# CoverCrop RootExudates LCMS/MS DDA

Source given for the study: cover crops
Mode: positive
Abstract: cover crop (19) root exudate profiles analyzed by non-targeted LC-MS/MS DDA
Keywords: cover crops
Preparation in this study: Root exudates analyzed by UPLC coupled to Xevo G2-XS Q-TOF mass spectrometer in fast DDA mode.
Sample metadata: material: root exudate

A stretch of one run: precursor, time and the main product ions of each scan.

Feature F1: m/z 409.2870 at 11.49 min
peakList = {137.135: 25, 157.102: 56, 161.062: 25, 163.123: 86, 169.097: 36, 175.144: 28, 178.993: 27, 180.057: 26, 182.152: 25, 198.995: 26, 221.985: 36, 238.149: 33, 239.183: 35, 265.204: 27, 283.208: 58, 284.202: 27, 305.230: 28, 353.074: 38, 368.204: 26, 381.116: 100, 381.241: 26, 393.322: 36}

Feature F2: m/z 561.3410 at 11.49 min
peakList = {129.077: 8, 163.145: 6, 203.028: 5, 234.134: 5, 234.968: 5, 258.157: 5, 259.176: 10, 307.031: 10, 314.980: 8, 339.226: 5, 356.787: 13, 377.184: 7, 383.218: 5, 413.199: 5, 448.948: 5, 451.233: 6, 474.373: 5, 502.350: 6, 524.709: 5, 525.349: 9, 526.345: 5, 561.345: 100}

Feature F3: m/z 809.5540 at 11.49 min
peakList = {207.103: 3, 211.126: 2, 304.879: 1, 323.326: 2, 416.280: 1, 443.096: 2, 513.303: 2, 558.382: 2, 622.429: 2, 637.910: 1, 660.845: 2, 662.384: 2, 691.446: 2, 693.392: 2, 695.371: 2, 698.446: 2, 742.514: 2, 768.385: 2, 786.261: 4, 792.067: 2, 800.466: 2, 809.560: 100}

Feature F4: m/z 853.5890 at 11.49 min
peakList = {161.118: 2, 169.127: 3, 284.146: 2, 304.860: 2, 307.845: 3, 419.131: 2, 446.189: 2, 453.350: 3, 501.733: 3, 530.191: 2, 620.424: 9, 655.010: 2, 664.003: 2, 697.888: 2, 708.262: 3, 714.423: 3, 733.790: 5, 797.646: 2, 835.625: 2, 836.471: 2, 836.543: 5, 853.586: 100}

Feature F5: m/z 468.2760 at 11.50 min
peakList = {124.944: 38, 129.072: 46, 133.085: 26, 134.102: 100, 205.089: 27, 222.144: 39, 222.166: 89, 223.112: 25, 258.153: 25, 311.173: 29, 318.200: 31, 325.138: 25, 366.274: 27, 371.185: 27, 371.225: 30, 378.238: 30, 381.302: 26, 405.233: 27, 408.062: 27, 422.298: 35, 427.257: 42, 429.025: 35}

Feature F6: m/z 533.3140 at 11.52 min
peakList = {97.067: 27, 177.022: 22, 185.131: 28, 206.127: 29, 262.239: 36, 266.216: 25, 269.055: 24, 279.249: 22, 335.221: 25, 400.229: 32, 413.200: 28, 422.153: 27, 428.293: 23, 437.267: 45, 467.270: 26, 492.238: 100, 496.201: 45, 500.104: 31, 516.379: 31, 516.409: 52, 523.112: 28, 533.313: 58}

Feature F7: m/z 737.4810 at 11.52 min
peakList = {256.829: 71, 331.144: 66, 352.959: 63, 362.279: 58, 392.156: 66, 453.868: 84, 480.744: 58, 486.338: 92, 504.197: 71, 510.092: 92, 517.134: 76, 541.285: 100, 571.141: 95, 599.303: 66, 599.801: 61, 611.862: 58, 629.670: 84, 679.493: 61, 692.942: 66, 702.375: 66, 719.586: 71, 721.462: 68}

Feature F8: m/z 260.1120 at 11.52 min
peakList = {81.065: 13, 83.088: 15, 108.079: 14, 109.098: 18, 119.088: 22, 120.092: 23, 121.104: 18, 134.094: 14, 149.103: 14, 157.109: 54, 169.093: 14, 215.064: 12, 219.056: 14, 220.191: 12, 230.101: 37, 233.131: 14, 244.118: 12, 245.050: 14, 245.114: 66, 245.125: 100, 246.130: 12}

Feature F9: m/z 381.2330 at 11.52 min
peakList = {81.071: 28, 123.071: 33, 137.023: 39, 144.096: 100, 164.934: 26, 177.039: 27, 183.043: 40, 207.113: 49, 224.148: 40, 239.183: 48, 249.891: 28, 250.116: 26, 256.110: 33, 264.148: 28, 265.149: 29, 267.123: 27, 281.239: 44, 299.175: 32, 317.140: 61, 327.139: 31, 335.153: 41, 341.241: 45}

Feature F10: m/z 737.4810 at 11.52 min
peakList = {107.963: 41, 115.110: 46, 153.099: 74, 270.203: 43, 294.165: 39, 340.046: 41, 349.213: 44, 374.310: 50, 394.024: 43, 410.699: 46, 511.311: 43, 600.718: 44, 609.233: 44, 610.033: 44, 611.381: 46, 633.003: 46, 649.366: 81, 667.434: 100, 672.724: 87, 675.014: 41, 702.448: 67, 720.433: 43}

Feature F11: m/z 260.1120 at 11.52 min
peakList = {91.051: 13, 95.087: 21, 115.079: 15, 131.067: 14, 136.933: 12, 141.077: 32, 146.097: 17, 163.130: 13, 178.173: 16, 186.050: 12, 190.073: 24, 202.133: 14, 245.103: 14, 245.121: 100, 245.135: 24, 246.121: 28, 260.111: 18}

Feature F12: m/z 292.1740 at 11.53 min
peakList = {92.049: 21, 95.050: 15, 102.956: 15, 107.086: 29, 109.103: 19, 172.039: 19, 180.092: 27, 195.102: 19, 210.133: 32, 221.122: 46, 222.124: 46, 236.140: 28, 249.053: 26, 249.152: 52, 251.086: 21, 258.129: 33, 262.140: 25, 263.172: 19, 264.182: 31, 274.214: 18, 277.100: 33, 292.171: 100}

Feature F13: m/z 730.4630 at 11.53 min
peakList = {140.070: 8, 173.154: 10, 273.163: 10, 285.195: 15, 302.216: 7, 304.807: 7, 405.224: 6, 413.198: 7, 479.525: 6, 520.230: 10, 525.352: 8, 544.324: 11, 550.197: 6, 550.481: 8, 558.412: 6, 563.097: 8, 604.205: 8, 616.823: 6, 620.933: 7, 645.079: 6, 645.347: 6, 730.469: 100}

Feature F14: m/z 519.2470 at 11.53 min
peakList = {157.101: 50, 242.089: 63, 262.118: 57, 273.068: 50, 282.181: 50, 282.246: 72, 292.230: 48, 343.161: 48, 379.218: 43, 387.294: 43, 393.388: 50, 397.137: 43, 407.210: 50, 409.751: 50, 416.229: 52, 432.346: 52, 447.307: 43, 459.316: 46, 459.358: 72, 474.293: 48, 476.204: 52, 479.266: 100}

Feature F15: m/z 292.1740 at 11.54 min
peakList = {81.037: 31, 93.068: 32, 97.061: 35, 105.071: 59, 108.084: 28, 120.092: 39, 123.112: 31, 171.090: 96, 191.100: 32, 208.109: 52, 208.122: 31, 221.120: 45, 222.135: 53, 223.132: 24, 224.166: 26, 236.142: 100, 237.143: 43, 249.156: 53, 250.156: 48, 263.175: 27, 276.093: 31, 290.188: 26}

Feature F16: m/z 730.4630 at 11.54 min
peakList = {182.159: 3, 198.095: 4, 234.192: 5, 283.269: 4, 290.189: 5, 318.074: 4, 377.245: 4, 421.188: 4, 473.089: 5, 491.198: 3, 525.362: 4, 580.325: 4, 589.529: 4, 603.287: 6, 603.874: 4, 608.949: 4, 617.408: 4, 642.865: 5, 656.389: 6, 669.430: 5, 713.365: 4, 730.474: 100}

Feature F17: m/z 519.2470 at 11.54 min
peakList = {108.085: 43, 117.091: 33, 117.099: 49, 135.127: 34, 175.139: 32, 240.224: 41, 261.227: 72, 267.049: 30, 269.112: 37, 281.111: 32, 318.211: 33, 392.260: 33, 418.283: 49, 424.254: 30, 437.139: 47, 447.202: 32, 459.311: 100, 461.305: 39, 476.301: 57, 479.265: 42, 502.318: 75, 510.862: 33}

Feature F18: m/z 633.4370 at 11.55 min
peakList = {127.131: 53, 133.107: 45, 139.122: 86, 175.118: 61, 177.098: 53, 192.099: 65, 397.203: 51, 419.224: 51, 421.227: 49, 434.782: 63, 463.340: 49, 465.222: 51, 489.327: 63, 505.871: 90, 515.714: 92, 528.781: 98, 587.395: 53, 592.299: 100, 593.357: 82, 595.817: 51, 615.410: 55, 624.380: 57}

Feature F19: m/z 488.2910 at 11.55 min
peakList = {162.145: 42, 166.128: 31, 181.076: 30, 181.127: 100, 202.127: 32, 232.172: 32, 235.133: 34, 241.091: 42, 294.184: 30, 303.219: 45, 316.202: 32, 327.202: 42, 337.241: 36, 362.252: 62, 389.232: 32, 390.210: 31, 390.219: 67, 396.324: 36, 396.803: 50, 408.084: 41, 443.166: 31, 470.371: 55}

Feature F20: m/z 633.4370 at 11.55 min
peakList = {179.113: 54, 187.122: 56, 194.119: 79, 199.102: 54, 201.165: 75, 216.181: 50, 306.222: 52, 392.880: 65, 397.782: 56, 432.935: 48, 433.369: 48, 454.252: 48, 511.777: 100, 522.256: 48, 545.729: 90, 550.647: 48, 562.388: 79, 593.366: 92, 615.212: 56, 615.421: 58, 616.357: 79, 617.387: 54}

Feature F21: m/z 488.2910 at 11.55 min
peakList = {175.113: 27, 201.139: 40, 209.080: 26, 220.127: 26, 271.244: 29, 277.192: 29, 290.831: 46, 295.235: 27, 299.023: 29, 304.205: 100, 304.213: 42, 313.700: 40, 330.049: 33, 337.213: 30, 337.233: 34, 362.168: 28, 387.158: 27, 389.292: 33, 404.262: 29, 429.257: 35, 432.254: 30, 458.317: 73}

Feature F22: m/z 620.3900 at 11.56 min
peakList = {120.050: 90, 153.099: 72, 195.129: 97, 233.185: 72, 276.202: 69, 290.182: 67, 444.358: 64, 449.255: 64, 452.216: 72, 481.269: 64, 484.103: 69, 505.358: 67, 532.302: 85, 544.354: 72, 579.029: 79, 580.321: 66, 584.069: 87, 592.354: 87, 596.019: 87, 603.411: 74, 603.471: 100, 608.791: 67}

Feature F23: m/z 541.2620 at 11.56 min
peakList = {89.063: 43, 135.072: 44, 225.857: 27, 269.247: 27, 319.141: 44, 327.211: 60, 337.234: 49, 367.179: 40, 368.918: 29, 379.091: 32, 400.773: 52, 413.802: 35, 429.028: 57, 440.823: 88, 441.801: 84, 457.291: 38, 468.301: 38, 483.281: 34, 497.299: 100, 508.282: 42, 523.244: 31, 524.383: 43}

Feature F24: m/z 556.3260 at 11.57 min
peakList = {90.988: 36, 192.152: 29, 227.146: 69, 269.191: 29, 275.146: 36, 295.162: 31, 311.304: 100, 320.204: 45, 324.199: 41, 345.984: 36, 354.238: 33, 370.708: 54, 398.170: 34, 422.273: 31, 456.255: 36, 464.330: 33, 471.772: 88, 472.308: 31, 499.409: 63, 511.286: 30, 533.330: 47, 538.211: 36}

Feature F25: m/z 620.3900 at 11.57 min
peakList = {115.071: 28, 119.090: 32, 133.089: 41, 169.081: 28, 169.124: 31, 177.094: 30, 233.171: 34, 235.134: 34, 239.021: 28, 271.168: 39, 338.185: 36, 339.048: 42, 394.341: 28, 412.269: 30, 415.041: 28, 422.251: 28, 423.314: 28, 424.092: 39, 484.400: 34, 510.294: 41, 526.799: 35, 526.845: 100}

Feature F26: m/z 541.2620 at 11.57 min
peakList = {90.980: 54, 117.091: 39, 122.100: 59, 133.089: 100, 152.047: 39, 167.120: 41, 169.080: 54, 183.151: 95, 257.112: 66, 273.189: 39, 275.113: 41, 344.181: 59, 378.222: 48, 388.963: 64, 403.243: 44, 421.346: 39, 454.417: 75, 459.297: 39, 481.789: 43, 485.254: 93, 489.249: 39, 533.363: 52}

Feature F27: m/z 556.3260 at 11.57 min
peakList = {163.109: 38, 177.026: 43, 245.079: 40, 257.961: 38, 262.163: 50, 266.166: 38, 333.161: 100, 347.228: 43, 386.188: 74, 397.336: 93, 416.315: 67, 431.773: 86, 449.796: 50, 474.792: 45, 475.223: 41, 486.282: 60, 503.680: 67, 515.304: 53, 534.166: 41, 539.333: 47, 543.500: 57, 543.660: 52}

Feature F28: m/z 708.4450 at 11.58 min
peakList = {175.132: 8, 175.146: 10, 178.130: 8, 221.153: 8, 246.118: 18, 317.206: 15, 325.069: 15, 343.179: 9, 348.735: 9, 413.210: 11, 425.322: 11, 435.096: 10, 484.270: 10, 526.152: 10, 551.314: 8, 556.922: 14, 576.255: 9, 623.236: 9, 648.360: 9, 649.409: 11, 700.985: 9, 708.441: 100}

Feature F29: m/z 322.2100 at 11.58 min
peakList = {88.054: 36, 89.064: 46, 95.089: 59, 99.050: 24, 105.072: 25, 121.061: 19, 136.120: 36, 137.030: 27, 172.876: 21, 177.033: 20, 196.117: 21, 199.148: 21, 208.009: 21, 216.108: 31, 223.147: 25, 248.136: 23, 251.171: 22, 262.151: 35, 281.048: 33, 281.207: 21, 282.225: 100, 305.222: 21}

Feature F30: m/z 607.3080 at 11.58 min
peakList = {133.083: 67, 293.164: 67, 328.092: 60, 329.133: 100, 359.228: 57, 360.191: 57, 374.210: 76, 380.746: 55, 386.214: 86, 450.254: 55, 453.302: 57, 454.334: 57, 466.125: 55, 489.177: 86, 491.372: 55, 492.309: 57, 530.313: 57, 536.136: 55, 551.354: 90, 589.348: 67, 590.518: 74, 597.177: 64}

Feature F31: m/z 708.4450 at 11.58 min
peakList = {112.112: 50, 114.090: 100, 140.077: 61, 169.088: 64, 247.165: 50, 292.126: 82, 298.167: 64, 301.232: 70, 302.164: 93, 311.296: 55, 317.258: 55, 355.018: 57, 367.157: 91, 403.340: 55, 471.374: 64, 475.399: 75, 505.337: 57, 510.305: 57, 515.374: 55, 554.260: 61, 592.398: 89, 691.428: 75}

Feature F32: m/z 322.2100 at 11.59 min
peakList = {91.056: 28, 112.107: 11, 122.100: 12, 134.097: 11, 141.068: 11, 154.125: 11, 179.068: 11, 191.179: 12, 205.090: 12, 207.141: 12, 219.140: 15, 223.029: 12, 233.156: 20, 240.228: 12, 252.177: 22, 265.103: 12, 277.133: 12, 282.057: 12, 282.208: 33, 282.223: 100, 282.233: 72, 282.278: 33}

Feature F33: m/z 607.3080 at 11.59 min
peakList = {165.049: 6, 167.125: 7, 189.171: 9, 233.093: 13, 262.105: 8, 279.206: 5, 326.189: 9, 338.053: 5, 340.240: 6, 353.199: 7, 358.263: 10, 402.335: 6, 403.143: 9, 437.753: 5, 471.144: 5, 478.250: 6, 498.045: 7, 566.322: 7, 567.420: 5, 573.324: 6, 593.291: 6, 607.308: 100}

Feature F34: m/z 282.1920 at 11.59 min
peakList = {134.097: 100, 135.103: 6, 210.129: 9, 211.135: 15}

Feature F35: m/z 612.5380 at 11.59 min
peakList = {255.233: 92, 256.234: 6, 256.247: 3, 283.264: 100, 284.264: 7, 284.277: 8}

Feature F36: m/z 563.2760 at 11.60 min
peakList = {117.071: 69, 134.109: 79, 149.139: 54, 220.143: 82, 233.229: 34, 252.129: 65, 279.224: 33, 313.185: 51, 315.227: 43, 319.175: 47, 331.220: 33, 348.169: 55, 353.180: 47, 373.071: 100, 392.270: 36, 393.248: 46, 441.793: 49, 441.811: 73, 479.263: 66, 504.304: 39, 523.350: 36, 546.391: 43}

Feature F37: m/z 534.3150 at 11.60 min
peakList = {85.103: 47, 115.087: 62, 125.065: 48, 171.125: 57, 206.949: 50, 259.105: 74, 304.178: 59, 324.265: 50, 326.365: 64, 344.217: 86, 350.244: 52, 379.222: 50, 405.123: 43, 411.155: 47, 418.202: 50, 418.276: 71, 433.125: 86, 474.397: 57, 475.360: 100, 493.216: 64, 493.337: 81, 516.365: 69}

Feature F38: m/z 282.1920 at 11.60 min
peakList = {134.097: 100, 135.097: 3, 135.106: 4, 211.136: 15}

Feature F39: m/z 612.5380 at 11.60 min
peakList = {255.232: 97, 256.236: 10, 283.264: 100, 284.263: 6, 284.279: 3}

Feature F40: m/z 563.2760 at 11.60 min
peakList = {112.118: 49, 112.903: 42, 135.120: 50, 144.081: 32, 198.154: 42, 279.155: 90, 313.225: 35, 350.263: 35, 352.245: 33, 370.688: 39, 381.062: 90, 427.227: 85, 441.815: 38, 465.254: 33, 474.148: 42, 495.374: 100, 503.814: 36, 512.813: 33, 523.316: 83, 523.403: 40, 524.255: 46, 541.330: 39}

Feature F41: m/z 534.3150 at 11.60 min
peakList = {82.949: 100, 139.032: 34, 140.120: 46, 165.027: 70, 166.039: 66, 170.125: 71, 192.188: 61, 241.142: 34, 280.135: 34, 294.120: 37, 301.095: 44, 310.250: 36, 337.166: 36, 339.201: 34, 345.735: 36, 377.272: 63, 409.265: 40, 419.203: 64, 479.289: 43, 489.135: 41, 517.313: 56, 519.398: 39}

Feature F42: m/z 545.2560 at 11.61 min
peakList = {143.107: 56, 167.077: 67, 252.175: 58, 334.236: 54, 346.277: 77, 371.153: 58, 388.272: 73, 389.248: 63, 409.219: 85, 418.185: 79, 425.335: 91, 426.327: 54, 439.785: 75, 441.272: 65, 463.187: 71, 487.890: 56, 497.301: 87, 504.289: 99, 504.311: 83, 520.371: 56, 527.369: 100, 535.974: 54}

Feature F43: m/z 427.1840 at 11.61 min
peakList = {125.127: 36, 142.937: 52, 147.111: 39, 149.076: 36, 162.136: 59, 163.118: 96, 178.057: 100, 188.144: 64, 233.141: 71, 269.117: 86, 286.091: 35, 299.147: 35, 309.683: 42, 314.264: 52, 318.137: 55, 327.210: 43, 341.163: 39, 342.287: 61, 362.186: 35, 387.245: 91, 391.352: 38, 419.801: 35}

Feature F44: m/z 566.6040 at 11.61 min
peakList = {95.092: 38, 119.084: 32, 137.099: 31, 231.124: 43, 250.136: 37, 262.186: 32, 315.161: 35, 341.222: 33, 345.152: 37, 367.201: 48, 388.250: 41, 410.879: 33, 420.309: 43, 435.760: 31, 440.280: 31, 493.278: 33, 525.250: 33, 525.370: 37, 526.352: 70, 531.359: 68, 532.485: 42, 552.144: 100}

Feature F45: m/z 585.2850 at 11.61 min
peakList = {221.161: 21, 237.172: 21, 264.143: 21, 291.167: 23, 294.225: 100, 318.168: 46, 335.220: 43, 337.865: 26, 350.199: 21, 373.196: 35, 391.271: 26, 443.185: 41, 464.718: 40, 473.288: 43, 485.336: 54, 491.312: 28, 517.370: 28, 535.325: 23, 541.353: 28, 547.110: 23, 550.392: 35, 565.200: 27}

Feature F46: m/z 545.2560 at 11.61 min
peakList = {125.105: 28, 193.085: 22, 195.113: 27, 206.122: 100, 251.179: 32, 266.153: 30, 277.124: 36, 293.214: 21, 320.156: 19, 322.236: 22, 323.949: 23, 331.249: 20, 349.298: 20, 373.162: 48, 425.223: 20, 425.327: 43, 430.294: 27, 457.871: 20, 463.188: 29, 483.552: 42, 528.477: 22, 538.754: 41}

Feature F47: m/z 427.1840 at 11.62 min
peakList = {105.074: 28, 109.102: 41, 121.106: 47, 142.937: 66, 155.988: 37, 158.025: 27, 159.083: 22, 185.133: 25, 191.151: 31, 244.166: 25, 324.340: 24, 340.209: 85, 345.216: 27, 360.232: 27, 360.259: 25, 363.237: 23, 366.072: 33, 387.163: 23, 387.182: 31, 410.259: 55, 410.302: 25, 427.188: 100}

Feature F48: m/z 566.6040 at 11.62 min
peakList = {133.091: 88, 139.073: 46, 156.172: 55, 245.103: 89, 270.241: 50, 295.095: 50, 308.164: 46, 320.219: 50, 323.222: 50, 327.881: 45, 376.244: 89, 396.787: 48, 414.241: 57, 414.255: 46, 422.204: 52, 434.267: 71, 443.797: 100, 467.170: 50, 478.122: 50, 480.252: 52, 496.841: 46, 497.849: 96}

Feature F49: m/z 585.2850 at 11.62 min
peakList = {89.064: 75, 126.100: 78, 151.075: 67, 163.083: 92, 170.114: 72, 258.112: 67, 304.246: 72, 320.109: 83, 321.930: 72, 334.251: 69, 370.286: 72, 414.255: 75, 430.233: 89, 433.257: 97, 452.407: 69, 473.320: 100, 475.110: 81, 504.194: 72, 532.327: 92, 539.277: 72, 545.281: 67, 567.374: 69}

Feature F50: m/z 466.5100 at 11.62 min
peakList = {99.045: 11, 123.943: 9, 126.135: 14, 142.946: 11, 209.079: 16, 215.110: 9, 240.148: 19, 266.198: 11, 274.166: 15, 290.173: 9, 294.239: 14, 298.187: 8, 344.107: 9, 344.264: 8, 354.270: 10, 385.172: 24, 399.190: 12, 410.102: 9, 426.029: 10, 426.259: 10, 427.202: 54, 427.219: 100}

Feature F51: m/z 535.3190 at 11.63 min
peakList = {123.087: 43, 137.095: 67, 239.208: 35, 276.909: 39, 310.220: 35, 315.163: 38, 331.217: 35, 355.261: 62, 363.786: 49, 366.264: 68, 390.302: 43, 401.999: 38, 419.289: 100, 427.218: 55, 445.286: 36, 476.984: 38, 494.272: 41, 495.310: 48, 508.324: 54, 518.033: 61, 518.284: 36, 524.623: 54}

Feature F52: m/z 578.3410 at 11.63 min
peakList = {150.092: 51, 163.153: 65, 206.981: 33, 210.135: 33, 225.138: 47, 267.165: 38, 274.098: 47, 305.154: 36, 307.158: 100, 319.208: 76, 329.702: 35, 342.242: 50, 356.193: 41, 357.239: 41, 455.696: 36, 489.695: 51, 494.992: 41, 507.987: 51, 518.795: 36, 533.292: 37, 547.820: 55, 561.335: 38}

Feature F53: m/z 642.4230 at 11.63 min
peakList = {215.148: 3, 241.029: 4, 257.241: 4, 266.123: 3, 295.188: 4, 297.120: 4, 326.204: 3, 425.292: 7, 427.230: 3, 462.298: 3, 464.091: 7, 502.385: 3, 508.371: 3, 533.499: 3, 536.183: 3, 548.366: 3, 598.409: 6, 607.446: 3, 625.410: 7, 625.483: 3, 626.459: 3, 642.421: 100}

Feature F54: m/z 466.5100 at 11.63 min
peakList = {105.077: 61, 116.034: 29, 124.085: 16, 124.091: 19, 149.141: 17, 162.099: 16, 177.024: 14, 212.168: 16, 290.090: 15, 296.198: 33, 328.180: 16, 347.651: 19, 350.181: 14, 351.716: 18, 365.297: 32, 393.231: 15, 415.220: 15, 425.260: 19, 427.207: 100, 438.304: 15, 448.320: 15, 448.383: 32}

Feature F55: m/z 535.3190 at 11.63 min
peakList = {109.064: 93, 123.081: 72, 210.116: 77, 235.137: 58, 242.122: 65, 263.211: 56, 279.185: 70, 292.167: 58, 315.182: 72, 323.218: 65, 332.194: 56, 342.078: 72, 391.359: 58, 393.202: 56, 422.288: 58, 445.764: 65, 462.276: 77, 494.317: 86, 505.294: 77, 517.236: 100, 517.334: 58, 517.393: 56}

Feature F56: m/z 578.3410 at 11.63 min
peakList = {107.971: 24, 127.132: 19, 142.159: 21, 147.085: 26, 169.158: 20, 189.093: 18, 196.118: 18, 211.146: 31, 264.249: 24, 277.115: 26, 322.303: 28, 328.969: 18, 345.215: 18, 368.229: 22, 396.392: 30, 425.291: 40, 437.323: 22, 506.393: 18, 519.328: 39, 537.320: 22, 542.358: 35, 561.370: 100}

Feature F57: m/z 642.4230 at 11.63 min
peakList = {105.077: 6, 123.075: 3, 131.106: 4, 322.150: 4, 371.244: 4, 411.955: 4, 434.399: 3, 486.410: 4, 512.874: 3, 544.309: 5, 567.349: 4, 567.412: 6, 594.353: 7, 598.367: 5, 602.339: 4, 604.850: 4, 625.272: 4, 625.446: 4, 626.349: 4, 626.418: 3, 629.913: 3, 642.417: 100}

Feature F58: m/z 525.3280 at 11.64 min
peakList = {107.088: 46, 133.087: 100, 207.132: 34, 244.185: 42, 254.156: 36, 284.298: 34, 300.176: 46, 341.210: 36, 381.276: 36, 388.973: 37, 400.823: 34, 402.269: 46, 410.251: 47, 414.238: 34, 419.286: 34, 420.723: 46, 427.224: 49, 443.278: 36, 450.670: 36, 465.285: 42, 507.374: 36, 508.363: 56}

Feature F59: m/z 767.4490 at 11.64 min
peakList = {107.087: 2, 125.091: 2, 182.188: 1, 391.201: 2, 553.319: 1, 559.391: 2, 571.319: 2, 581.435: 1, 598.881: 2, 609.316: 2, 668.360: 2, 681.890: 1, 690.831: 1, 691.452: 2, 694.372: 2, 714.895: 2, 718.917: 2, 743.348: 2, 747.751: 2, 758.430: 2, 758.860: 3, 767.457: 100}

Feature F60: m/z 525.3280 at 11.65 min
peakList = {89.057: 37, 133.086: 76, 133.092: 46, 149.078: 27, 173.091: 34, 219.086: 60, 220.173: 29, 225.142: 27, 268.228: 30, 326.153: 29, 327.214: 45, 327.232: 31, 368.250: 44, 382.276: 44, 382.949: 40, 465.485: 100, 468.254: 28, 484.317: 52, 502.799: 46, 503.303: 30, 507.288: 43, 519.034: 30}
